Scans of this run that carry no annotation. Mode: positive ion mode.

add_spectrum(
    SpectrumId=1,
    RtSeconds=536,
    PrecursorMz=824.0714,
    msms={117.095: 999, 157.125: 896, 175.137: 817, 767.165: 783, 233.175: 657, 87.049: 584, 822.532: 528, 753.466: 521, 447.299: 515, 822.003: 498}
)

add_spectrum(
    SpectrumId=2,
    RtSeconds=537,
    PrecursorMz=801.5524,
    msms={117.095: 999, 175.135: 608, 157.126: 485, 99.085: 321, 233.179: 321, 447.292: 321, 563.378: 283, 389.257: 275, 709.447: 249, 767.485: 248}
)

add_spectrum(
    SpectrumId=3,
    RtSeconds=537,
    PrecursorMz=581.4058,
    msms={299.141: 999, 300.147: 111, 117.097: 109, 175.137: 108, 447.298: 95, 563.381: 74, 349.184: 68, 523.308: 60, 87.050: 57, 99.089: 55}
)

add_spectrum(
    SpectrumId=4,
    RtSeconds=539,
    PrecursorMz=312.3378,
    msms={88.080: 999, 121.036: 314, 197.049: 278}
)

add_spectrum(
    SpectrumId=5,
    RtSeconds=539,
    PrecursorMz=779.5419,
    msms={233.177: 999, 175.137: 935, 117.096: 813, 157.123: 744, 115.079: 599, 137.110: 581, 103.043: 572, 447.296: 549, 108.090: 532, 99.085: 494}
)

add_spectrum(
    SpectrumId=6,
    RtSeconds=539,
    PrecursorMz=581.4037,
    msms={299.142: 999, 300.149: 78, 117.094: 41}
)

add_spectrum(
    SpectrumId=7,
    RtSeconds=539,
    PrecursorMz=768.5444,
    msms={766.834: 999, 765.516: 348, 117.095: 256, 766.518: 207, 491.285: 157, 433.250: 146, 766.013: 143, 723.448: 141, 175.135: 131, 87.049: 131}
)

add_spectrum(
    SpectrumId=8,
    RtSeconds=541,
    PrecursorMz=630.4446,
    msms={117.097: 999, 447.299: 762, 331.105: 742, 628.064: 612, 99.085: 560, 175.136: 549, 627.393: 540, 628.661: 502, 89.064: 491, 628.399: 473}
)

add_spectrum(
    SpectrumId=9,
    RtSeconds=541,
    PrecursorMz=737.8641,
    msms={735.488: 999, 117.094: 539, 735.994: 513, 496.331: 494, 380.247: 440, 438.291: 404, 389.252: 395, 175.136: 388, 525.354: 353, 467.312: 326}
)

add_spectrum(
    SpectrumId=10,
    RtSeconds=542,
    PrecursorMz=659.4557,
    msms={117.096: 999, 389.251: 980, 175.138: 759, 87.049: 469, 89.066: 469, 99.085: 460, 233.179: 451, 655.389: 430, 621.423: 412, 115.080: 406}
)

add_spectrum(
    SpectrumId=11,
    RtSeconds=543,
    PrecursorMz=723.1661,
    msms={721.491: 999, 117.095: 381, 175.135: 208, 87.048: 198, 115.081: 151, 133.089: 115, 720.480: 112, 720.974: 109, 108.091: 101, 177.117: 94}
)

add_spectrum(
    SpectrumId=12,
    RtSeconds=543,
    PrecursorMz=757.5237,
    msms={117.095: 999, 447.292: 488, 563.379: 342, 505.300: 339, 233.175: 336, 728.502: 335, 115.079: 309, 737.494: 309, 389.254: 299, 157.126: 297}
)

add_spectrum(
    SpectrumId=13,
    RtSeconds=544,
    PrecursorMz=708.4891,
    msms={706.973: 999, 706.468: 929, 133.090: 268, 117.096: 204, 177.116: 181, 705.465: 178, 175.135: 167, 670.470: 155, 157.128: 136, 706.409: 113}
)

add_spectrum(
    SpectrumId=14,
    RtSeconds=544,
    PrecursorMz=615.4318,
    msms={356.072: 999, 357.070: 815, 355.071: 754, 223.067: 410, 286.011: 361, 117.095: 319, 373.102: 314, 299.062: 271, 393.209: 239, 300.064: 236}
)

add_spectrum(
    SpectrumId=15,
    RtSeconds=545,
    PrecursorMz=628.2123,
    msms={355.072: 999, 223.067: 552, 299.064: 521, 356.073: 392, 285.013: 322, 225.047: 293, 359.030: 235, 371.104: 234, 357.071: 209, 224.067: 121}
)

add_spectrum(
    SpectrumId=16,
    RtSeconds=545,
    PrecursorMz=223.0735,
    msms={209.015: 999, 207.034: 613, 191.003: 385, 132.962: 261, 210.014: 149, 169.037: 128, 156.980: 120, 211.013: 104}
)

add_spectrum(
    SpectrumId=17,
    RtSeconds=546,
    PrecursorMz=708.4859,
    msms={706.469: 999, 706.971: 821, 649.102: 263, 670.454: 252, 648.771: 243, 99.084: 240, 705.442: 237, 115.079: 235, 117.094: 229, 133.089: 228}
)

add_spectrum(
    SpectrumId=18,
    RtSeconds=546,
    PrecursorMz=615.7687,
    msms={357.071: 999, 356.071: 626, 355.071: 592, 223.066: 379, 361.024: 360, 115.079: 358, 287.015: 349, 389.256: 334, 117.095: 330, 99.085: 320}
)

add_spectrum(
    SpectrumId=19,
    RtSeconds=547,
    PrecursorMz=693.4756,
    msms={133.089: 999, 117.094: 968, 177.117: 856, 157.126: 798, 99.083: 597, 691.749: 585, 87.049: 573, 639.412: 561, 144.080: 548, 115.082: 509}
)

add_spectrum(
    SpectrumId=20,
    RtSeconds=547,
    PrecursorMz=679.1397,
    msms={117.095: 999, 133.090: 610, 676.433: 586, 99.085: 500, 87.048: 498, 233.179: 431, 175.136: 429, 677.413: 415, 89.065: 401, 115.078: 400}
)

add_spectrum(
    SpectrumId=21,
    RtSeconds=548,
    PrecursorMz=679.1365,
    msms={117.095: 999, 175.136: 667, 157.127: 589, 89.065: 542, 676.430: 446, 177.116: 418, 233.175: 418, 338.204: 355, 677.438: 338, 133.091: 321}
)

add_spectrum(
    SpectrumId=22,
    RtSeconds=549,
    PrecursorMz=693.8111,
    msms={175.136: 999, 117.095: 657, 99.085: 540, 505.334: 522, 691.435: 514, 89.063: 475, 157.126: 468, 447.295: 461, 593.378: 444, 133.092: 398}
)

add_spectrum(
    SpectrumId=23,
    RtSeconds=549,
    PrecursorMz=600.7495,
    msms={175.137: 999, 389.252: 823, 87.049: 762, 598.404: 733, 447.290: 627, 117.095: 623, 465.271: 606, 595.368: 553, 133.090: 496, 597.913: 492}
)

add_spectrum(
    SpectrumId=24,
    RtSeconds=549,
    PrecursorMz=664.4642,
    msms={661.414: 999, 133.089: 803, 117.095: 680, 99.085: 508, 89.064: 497, 175.136: 495, 157.129: 432, 661.751: 399, 389.256: 375, 505.330: 348}
)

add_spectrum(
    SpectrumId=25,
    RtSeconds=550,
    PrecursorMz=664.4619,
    msms={117.095: 999, 661.422: 676, 175.138: 608, 661.758: 500, 133.089: 431, 99.086: 419, 89.065: 329, 389.252: 322, 609.414: 311, 349.183: 309}
)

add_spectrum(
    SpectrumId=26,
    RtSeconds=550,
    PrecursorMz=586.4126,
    msms={301.158: 999, 299.143: 516, 117.095: 443, 175.136: 402, 584.381: 324, 389.253: 276, 87.049: 268, 429.283: 225, 584.623: 216, 447.292: 211}
)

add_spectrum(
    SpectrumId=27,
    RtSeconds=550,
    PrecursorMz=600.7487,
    msms={175.135: 999, 117.096: 959, 389.252: 496, 87.049: 466, 133.089: 426, 505.335: 426, 233.178: 419, 157.128: 402, 108.087: 362, 597.908: 352}
)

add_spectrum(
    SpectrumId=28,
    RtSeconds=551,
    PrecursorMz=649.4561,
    msms={117.095: 999, 647.080: 854, 133.089: 828, 157.128: 742, 175.137: 623, 89.065: 557, 646.497: 521, 177.115: 515, 647.438: 508, 115.079: 506}
)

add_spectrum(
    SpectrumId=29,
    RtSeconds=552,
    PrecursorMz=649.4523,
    msms={117.096: 999, 647.080: 867, 175.138: 700, 115.079: 603, 647.409: 532, 99.087: 496, 89.065: 388, 133.089: 375, 391.238: 373, 646.734: 364}
)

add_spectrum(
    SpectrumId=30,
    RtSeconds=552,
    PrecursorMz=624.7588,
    msms={622.029: 999, 623.031: 176, 540.006: 89}
)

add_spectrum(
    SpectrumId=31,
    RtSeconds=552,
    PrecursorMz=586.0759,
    msms={301.158: 999, 299.141: 947, 584.372: 607, 175.136: 542, 117.094: 472, 389.255: 352, 447.294: 303, 115.082: 285, 89.064: 260, 438.288: 251}
)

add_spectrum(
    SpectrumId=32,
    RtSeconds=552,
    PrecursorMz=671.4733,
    msms={669.108: 999, 668.765: 916, 649.428: 756, 669.435: 654, 133.090: 629, 669.761: 522, 117.094: 510, 447.294: 510, 175.136: 479, 649.759: 444}
)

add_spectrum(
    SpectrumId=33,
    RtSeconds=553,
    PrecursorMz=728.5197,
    msms={175.137: 999, 117.095: 795, 447.295: 697, 679.461: 527, 389.253: 517, 563.381: 495, 233.178: 446, 108.090: 425, 621.421: 422, 505.334: 405}
)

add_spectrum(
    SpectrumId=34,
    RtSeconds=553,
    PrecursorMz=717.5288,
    msms={447.294: 999, 117.095: 995, 389.253: 899, 505.335: 814, 563.378: 735, 175.136: 696, 621.422: 545, 679.460: 446, 233.178: 423, 157.128: 363}
)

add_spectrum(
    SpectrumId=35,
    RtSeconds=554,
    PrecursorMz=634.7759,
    msms={631.909: 999, 632.161: 963, 632.406: 951, 633.157: 813, 632.659: 631, 133.089: 563, 175.136: 540, 117.094: 517, 108.091: 454, 99.084: 453}
)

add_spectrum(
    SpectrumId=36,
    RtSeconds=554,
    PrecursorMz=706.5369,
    msms={703.122: 999, 703.453: 788, 703.793: 428, 175.137: 421, 117.095: 409, 649.429: 374, 87.049: 340, 108.090: 327, 704.125: 272, 233.179: 270}
)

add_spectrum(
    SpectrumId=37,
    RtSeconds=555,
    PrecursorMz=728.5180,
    msms={117.094: 999, 389.251: 784, 505.339: 782, 108.091: 615, 621.418: 595, 726.800: 562, 233.178: 556, 175.136: 551, 563.377: 531, 447.291: 525}
)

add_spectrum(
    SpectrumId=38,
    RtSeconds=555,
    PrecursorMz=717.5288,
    msms={117.095: 999, 447.294: 986, 713.806: 884, 714.141: 815, 389.253: 754, 505.336: 656, 175.137: 653, 563.376: 619, 679.464: 513, 621.421: 507}
)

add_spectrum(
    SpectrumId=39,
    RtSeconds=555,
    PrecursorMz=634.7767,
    msms={632.158: 999, 632.413: 878, 631.906: 681, 117.095: 564, 632.658: 484, 389.250: 445, 505.332: 433, 87.048: 374, 175.138: 371, 633.159: 371}
)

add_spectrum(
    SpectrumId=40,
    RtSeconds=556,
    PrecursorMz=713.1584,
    msms={117.096: 999, 175.136: 923, 99.085: 865, 389.252: 809, 133.089: 741, 447.297: 623, 710.113: 580, 89.065: 574, 505.333: 555, 157.126: 543}
)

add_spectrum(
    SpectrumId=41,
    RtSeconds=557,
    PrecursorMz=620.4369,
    msms={540.008: 999, 558.019: 432, 117.095: 387, 477.993: 351, 475.994: 273, 175.139: 213, 541.014: 190, 389.252: 180, 505.340: 160, 447.291: 158}
)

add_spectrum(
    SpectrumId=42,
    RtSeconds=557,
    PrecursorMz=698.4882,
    msms={695.970: 999, 117.095: 854, 696.471: 851, 695.464: 777, 696.220: 614, 696.724: 544, 175.137: 496, 695.724: 485, 233.177: 438, 99.085: 425}
)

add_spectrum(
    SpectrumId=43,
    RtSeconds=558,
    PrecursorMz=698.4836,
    msms={696.469: 999, 696.222: 843, 695.967: 694, 695.446: 555, 117.095: 477, 696.724: 476, 175.137: 418, 133.091: 373, 695.724: 365, 99.086: 321}
)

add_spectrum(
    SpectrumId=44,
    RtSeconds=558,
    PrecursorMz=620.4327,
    msms={540.006: 999, 477.989: 432, 389.251: 321, 117.095: 316, 558.017: 306, 447.290: 267, 505.333: 235, 157.124: 232, 393.970: 209, 115.081: 205}
)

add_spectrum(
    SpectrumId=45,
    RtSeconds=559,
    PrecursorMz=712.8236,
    msms={117.095: 999, 133.091: 777, 175.136: 686, 99.085: 636, 389.245: 520, 659.088: 475, 505.340: 444, 447.296: 410, 563.377: 384, 710.445: 370}
)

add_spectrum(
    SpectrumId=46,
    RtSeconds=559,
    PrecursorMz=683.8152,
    msms={117.095: 999, 681.439: 496, 447.292: 426, 681.099: 385, 175.135: 382, 133.090: 368, 505.324: 335, 233.180: 312, 405.251: 305, 681.964: 300}
)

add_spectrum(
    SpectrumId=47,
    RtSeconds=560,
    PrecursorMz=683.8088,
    msms={175.137: 999, 681.427: 889, 117.095: 852, 680.767: 710, 133.091: 636, 115.079: 622, 681.104: 570, 628.759: 539, 629.422: 505, 681.721: 463}
)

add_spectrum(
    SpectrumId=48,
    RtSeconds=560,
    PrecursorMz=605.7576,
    msms={117.096: 999, 447.297: 953, 389.253: 694, 603.411: 683, 99.084: 660, 363.199: 639, 595.372: 629, 563.375: 613, 115.081: 567, 505.338: 567}
)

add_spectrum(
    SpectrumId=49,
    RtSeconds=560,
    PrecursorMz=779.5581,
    msms={776.512: 999, 776.177: 810, 776.847: 774, 777.179: 410, 777.513: 169, 175.137: 103, 117.096: 65, 777.844: 64, 157.127: 51, 108.091: 43}
)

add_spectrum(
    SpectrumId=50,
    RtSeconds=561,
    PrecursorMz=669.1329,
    msms={117.095: 999, 666.087: 415, 133.090: 408, 177.116: 404, 667.427: 368, 666.431: 363, 87.049: 359, 175.136: 346, 89.065: 331, 99.085: 307}
)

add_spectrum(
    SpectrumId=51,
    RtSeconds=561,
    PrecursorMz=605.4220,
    msms={603.410: 999, 117.093: 914, 389.253: 780, 505.332: 770, 563.377: 746, 175.135: 684, 447.299: 653, 133.090: 578, 186.127: 544, 87.050: 489}
)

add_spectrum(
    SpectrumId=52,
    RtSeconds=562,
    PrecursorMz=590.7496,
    msms={588.132: 999, 588.386: 778, 447.297: 647, 117.094: 552, 175.137: 548, 587.876: 496, 389.256: 494, 87.049: 436, 588.635: 414, 435.257: 397}
)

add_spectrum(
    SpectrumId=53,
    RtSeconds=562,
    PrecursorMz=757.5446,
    msms={117.095: 999, 698.459: 590, 175.136: 550, 447.294: 467, 563.376: 416, 157.126: 400, 505.336: 379, 115.079: 350, 389.251: 298, 186.128: 259}
)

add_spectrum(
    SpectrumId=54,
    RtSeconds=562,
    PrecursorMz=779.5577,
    msms={776.511: 999, 776.176: 756, 776.845: 653, 777.181: 320, 777.519: 141, 117.095: 87, 175.137: 64, 108.090: 50, 505.338: 48, 115.079: 47}
)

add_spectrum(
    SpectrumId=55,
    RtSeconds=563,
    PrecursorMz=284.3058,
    msms={266.291: 999, 84.086: 946, 83.093: 366, 238.253: 263, 182.192: 256}
)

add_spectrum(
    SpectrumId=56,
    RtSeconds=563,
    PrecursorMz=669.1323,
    msms={117.095: 999, 175.137: 643, 133.090: 565, 447.289: 455, 115.078: 448, 389.251: 394, 666.424: 385, 87.048: 349, 495.286: 340, 99.087: 338}
)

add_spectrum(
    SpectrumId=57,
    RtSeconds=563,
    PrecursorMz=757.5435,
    msms={447.291: 999, 117.095: 989, 563.378: 975, 99.084: 961, 505.334: 922, 175.136: 871, 233.179: 793, 389.251: 697, 679.457: 637, 621.418: 630}
)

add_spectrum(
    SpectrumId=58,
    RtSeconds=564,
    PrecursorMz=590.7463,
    msms={117.096: 999, 313.200: 823, 587.881: 806, 371.246: 780, 447.294: 780, 588.125: 746, 588.385: 746, 103.043: 695, 391.232: 678, 435.260: 673}
)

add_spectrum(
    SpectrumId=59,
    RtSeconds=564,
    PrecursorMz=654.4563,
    msms={175.138: 999, 117.095: 889, 651.415: 590, 133.090: 518, 89.065: 491, 87.048: 477, 157.125: 457, 389.252: 421, 99.085: 420, 115.080: 416}
)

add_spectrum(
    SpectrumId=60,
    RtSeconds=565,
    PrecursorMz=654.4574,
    msms={117.095: 999, 133.090: 906, 175.137: 812, 157.127: 678, 567.331: 544, 621.416: 531, 563.377: 520, 389.251: 474, 625.380: 459, 447.297: 433}
)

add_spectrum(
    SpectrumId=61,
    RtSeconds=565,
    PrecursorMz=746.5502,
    msms={744.846: 999, 505.335: 337, 447.294: 285, 389.253: 271, 117.095: 270, 563.379: 227, 175.136: 222, 621.419: 215, 679.462: 198, 737.502: 133}
)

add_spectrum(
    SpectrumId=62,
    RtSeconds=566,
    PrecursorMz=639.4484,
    msms={637.683: 999, 635.914: 856, 117.094: 728, 637.432: 580, 637.936: 497, 87.048: 449, 175.139: 442, 99.085: 407, 636.165: 398, 157.125: 384}
)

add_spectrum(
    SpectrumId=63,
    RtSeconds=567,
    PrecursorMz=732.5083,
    msms={117.095: 999, 175.137: 669, 99.084: 584, 729.498: 580, 115.080: 504, 729.010: 495, 157.127: 476, 108.090: 465, 87.049: 451, 137.110: 357}
)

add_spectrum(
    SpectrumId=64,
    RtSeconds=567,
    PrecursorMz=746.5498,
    msms={744.847: 999, 447.292: 278, 117.096: 231, 737.506: 183, 505.336: 181, 389.253: 167, 621.420: 164, 563.376: 162, 175.135: 158, 115.080: 117}
)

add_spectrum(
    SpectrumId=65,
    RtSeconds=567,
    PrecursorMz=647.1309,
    msms={644.086: 999, 644.418: 968, 644.753: 879, 117.094: 648, 447.297: 592, 175.137: 569, 505.327: 569, 389.252: 466, 133.090: 421, 563.369: 399}
)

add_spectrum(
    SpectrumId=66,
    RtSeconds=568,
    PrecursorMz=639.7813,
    msms={637.682: 999, 637.432: 784, 637.933: 636, 117.095: 617, 505.335: 379, 447.296: 362, 389.254: 349, 99.083: 332, 133.091: 332, 233.179: 329}
)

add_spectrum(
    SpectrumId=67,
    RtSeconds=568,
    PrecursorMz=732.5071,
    msms={117.096: 999, 175.137: 771, 729.489: 654, 115.079: 530, 108.090: 481, 157.127: 468, 233.177: 435, 729.004: 433, 166.130: 402, 99.085: 387}
)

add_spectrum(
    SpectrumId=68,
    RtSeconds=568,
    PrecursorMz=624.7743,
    msms={622.030: 999, 623.034: 160, 540.004: 104, 117.095: 57, 477.990: 43}
)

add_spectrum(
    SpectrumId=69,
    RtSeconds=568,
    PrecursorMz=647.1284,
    msms={644.419: 999, 117.096: 974, 644.753: 972, 644.083: 912, 505.331: 865, 389.250: 805, 625.079: 726, 447.291: 659, 175.138: 594, 645.092: 584}
)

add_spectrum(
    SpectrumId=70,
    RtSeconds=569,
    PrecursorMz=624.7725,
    msms={622.030: 999, 623.031: 163, 540.010: 113, 558.017: 48, 117.095: 48}
)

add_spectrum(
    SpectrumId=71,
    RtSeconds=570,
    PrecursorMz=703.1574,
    msms={117.096: 999, 700.108: 997, 133.089: 977, 700.448: 854, 175.138: 840, 115.080: 673, 699.471: 619, 233.178: 566, 701.442: 514, 99.086: 502}
)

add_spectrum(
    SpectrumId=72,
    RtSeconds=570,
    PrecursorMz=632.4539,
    msms={630.077: 999, 117.095: 919, 629.745: 909, 629.410: 899, 447.294: 835, 389.253: 809, 175.136: 552, 313.201: 460, 99.086: 442, 133.090: 429}
)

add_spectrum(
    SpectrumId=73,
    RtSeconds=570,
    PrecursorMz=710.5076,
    msms={707.467: 999, 707.795: 553, 708.128: 462, 706.978: 397, 708.466: 339, 707.229: 318, 707.736: 313, 688.456: 246, 688.125: 234, 654.439: 221}
)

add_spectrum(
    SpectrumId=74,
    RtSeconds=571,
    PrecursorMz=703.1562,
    msms={117.096: 999, 87.049: 768, 175.137: 766, 89.065: 730, 648.448: 694, 133.091: 663, 99.084: 623, 648.767: 587, 700.107: 530, 695.466: 522}
)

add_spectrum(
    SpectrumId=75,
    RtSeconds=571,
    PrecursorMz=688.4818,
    msms={117.095: 999, 685.460: 955, 684.971: 887, 685.216: 762, 685.718: 593, 685.763: 515, 87.048: 475, 175.136: 375, 99.086: 364, 233.177: 363}
)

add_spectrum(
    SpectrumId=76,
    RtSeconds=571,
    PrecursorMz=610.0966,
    msms={117.095: 999, 447.296: 901, 505.333: 707, 493.303: 609, 99.085: 602, 175.137: 592, 133.091: 553, 108.090: 492, 389.252: 472, 551.342: 449}
)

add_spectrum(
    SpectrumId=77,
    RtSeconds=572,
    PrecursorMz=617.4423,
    msms={117.094: 999, 615.065: 932, 615.402: 870, 389.255: 722, 447.298: 667, 175.137: 587, 614.734: 582, 613.901: 559, 505.334: 479, 615.735: 463}
)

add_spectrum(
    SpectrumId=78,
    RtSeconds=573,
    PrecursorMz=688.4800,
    msms={685.216: 999, 684.965: 958, 685.464: 716, 117.096: 485, 685.718: 412, 175.136: 362, 115.080: 316, 87.050: 265, 685.967: 248, 157.126: 247}
)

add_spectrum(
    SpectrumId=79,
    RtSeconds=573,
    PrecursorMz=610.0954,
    msms={117.095: 999, 447.299: 895, 389.252: 869, 133.090: 511, 377.216: 487, 157.126: 476, 563.375: 440, 87.049: 436, 505.342: 411, 435.258: 402}
)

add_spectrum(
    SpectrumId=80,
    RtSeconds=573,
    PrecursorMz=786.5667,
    msms={117.095: 999, 175.136: 927, 505.337: 869, 389.252: 682, 447.293: 677, 621.416: 677, 563.379: 635, 732.150: 631, 157.126: 572, 233.177: 476}
)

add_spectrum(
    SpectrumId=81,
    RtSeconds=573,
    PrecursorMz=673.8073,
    msms={672.192: 999, 671.937: 868, 117.095: 513, 670.762: 454, 115.079: 423, 671.444: 396, 671.097: 371, 670.952: 359, 99.086: 325, 670.696: 312}
)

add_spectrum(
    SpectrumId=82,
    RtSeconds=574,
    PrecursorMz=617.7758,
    msms={540.008: 999, 447.295: 868, 117.095: 781, 389.251: 763, 615.409: 716, 477.987: 710, 505.334: 645, 175.135: 641, 115.078: 634, 313.204: 583}
)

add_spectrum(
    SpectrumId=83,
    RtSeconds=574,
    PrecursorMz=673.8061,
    msms={672.185: 999, 671.940: 717, 117.096: 548, 175.135: 443, 157.127: 381, 133.090: 379, 99.086: 329, 87.049: 299, 115.079: 262, 671.432: 256}
)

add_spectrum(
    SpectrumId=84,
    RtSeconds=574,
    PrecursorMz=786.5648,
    msms={117.095: 999, 447.293: 764, 389.254: 755, 175.136: 661, 505.337: 614, 621.424: 558, 766.178: 547, 766.507: 544, 563.380: 527, 679.458: 467}
)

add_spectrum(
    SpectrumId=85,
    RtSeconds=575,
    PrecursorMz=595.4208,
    msms={142.942: 999, 447.290: 824, 389.251: 705, 175.136: 699, 117.094: 622, 157.126: 494, 505.333: 462, 99.085: 458, 313.197: 433, 133.089: 371}
)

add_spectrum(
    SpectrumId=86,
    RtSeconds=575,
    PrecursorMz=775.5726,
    msms={117.095: 999, 447.295: 899, 389.255: 855, 563.378: 725, 175.137: 717, 505.336: 716, 621.418: 659, 737.504: 504, 679.463: 500, 233.177: 369}
)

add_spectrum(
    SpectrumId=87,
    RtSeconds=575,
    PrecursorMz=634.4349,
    msms={175.137: 999, 117.095: 951, 447.294: 763, 610.075: 693, 99.084: 690, 563.376: 627, 87.050: 612, 89.064: 572, 186.127: 563, 610.413: 537}
)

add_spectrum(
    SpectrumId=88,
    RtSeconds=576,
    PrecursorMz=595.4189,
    msms={142.942: 999, 447.296: 600, 389.254: 593, 117.095: 507, 175.137: 479, 108.088: 343, 505.335: 339, 157.125: 313, 331.209: 289, 449.273: 269}
)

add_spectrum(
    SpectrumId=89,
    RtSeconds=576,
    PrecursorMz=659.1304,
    msms={117.095: 999, 175.135: 812, 87.048: 761, 133.090: 653, 656.419: 647, 233.178: 475, 639.403: 420, 505.338: 405, 177.117: 394, 389.251: 364}
)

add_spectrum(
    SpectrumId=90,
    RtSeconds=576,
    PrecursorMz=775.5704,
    msms={447.295: 999, 389.253: 744, 505.336: 722, 117.095: 688, 563.377: 687, 175.136: 657, 679.461: 587, 621.417: 547, 737.502: 415, 157.126: 409}
)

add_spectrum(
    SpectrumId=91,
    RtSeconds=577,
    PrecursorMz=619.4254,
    msms={540.008: 999, 477.991: 338, 313.203: 260, 117.096: 243, 558.017: 234, 447.291: 212, 393.972: 203, 389.252: 194, 99.085: 170, 175.137: 165}
)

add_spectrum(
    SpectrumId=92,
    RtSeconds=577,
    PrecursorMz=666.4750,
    msms={663.765: 999, 663.432: 614, 664.105: 528, 664.433: 490, 447.289: 482, 117.095: 416, 175.136: 376, 115.080: 313, 662.964: 307, 476.301: 277}
)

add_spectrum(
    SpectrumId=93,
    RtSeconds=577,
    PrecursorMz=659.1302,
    msms={117.095: 999, 175.137: 634, 447.295: 511, 133.090: 504, 621.420: 385, 99.085: 382, 87.049: 376, 115.080: 361, 389.254: 346, 157.127: 330}
)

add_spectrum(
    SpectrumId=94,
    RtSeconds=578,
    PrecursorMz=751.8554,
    msms={117.095: 999, 175.136: 723, 157.125: 699, 233.179: 513, 99.086: 488, 447.295: 488, 749.491: 487, 115.080: 451, 563.381: 436, 133.091: 391}
)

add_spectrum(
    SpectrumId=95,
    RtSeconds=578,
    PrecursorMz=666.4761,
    msms={663.430: 999, 117.095: 817, 664.105: 745, 663.764: 700, 447.283: 633, 644.098: 570, 389.244: 532, 662.961: 480, 644.429: 474, 505.336: 468}
)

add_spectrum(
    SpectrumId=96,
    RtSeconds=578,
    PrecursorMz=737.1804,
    msms={117.096: 999, 175.136: 927, 133.090: 763, 683.120: 731, 682.780: 709, 735.510: 683, 115.080: 658, 734.127: 594, 734.470: 567, 409.273: 554}
)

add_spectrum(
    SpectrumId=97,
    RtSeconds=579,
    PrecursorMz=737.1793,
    msms={117.095: 999, 735.497: 880, 175.137: 620, 133.091: 583, 99.085: 497, 157.126: 475, 682.776: 425, 447.294: 394, 87.049: 356, 505.330: 354}
)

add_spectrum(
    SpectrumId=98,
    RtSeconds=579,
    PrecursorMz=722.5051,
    msms={117.095: 999, 719.457: 716, 668.108: 657, 99.084: 654, 719.717: 606, 175.138: 579, 719.799: 539, 157.125: 513, 233.178: 513, 89.065: 495}
)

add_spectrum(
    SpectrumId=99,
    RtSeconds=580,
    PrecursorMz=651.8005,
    msms={648.690: 999, 649.432: 836, 648.435: 808, 648.941: 691, 648.754: 624, 649.922: 613, 649.195: 556, 649.089: 543, 650.171: 532, 117.095: 480}
)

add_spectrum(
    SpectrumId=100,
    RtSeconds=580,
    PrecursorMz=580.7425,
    msms={117.096: 999, 389.254: 647, 108.090: 635, 447.291: 620, 405.247: 418, 505.335: 410, 157.123: 383, 164.927: 356, 563.375: 352, 87.048: 329}
)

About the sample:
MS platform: impact
Sample: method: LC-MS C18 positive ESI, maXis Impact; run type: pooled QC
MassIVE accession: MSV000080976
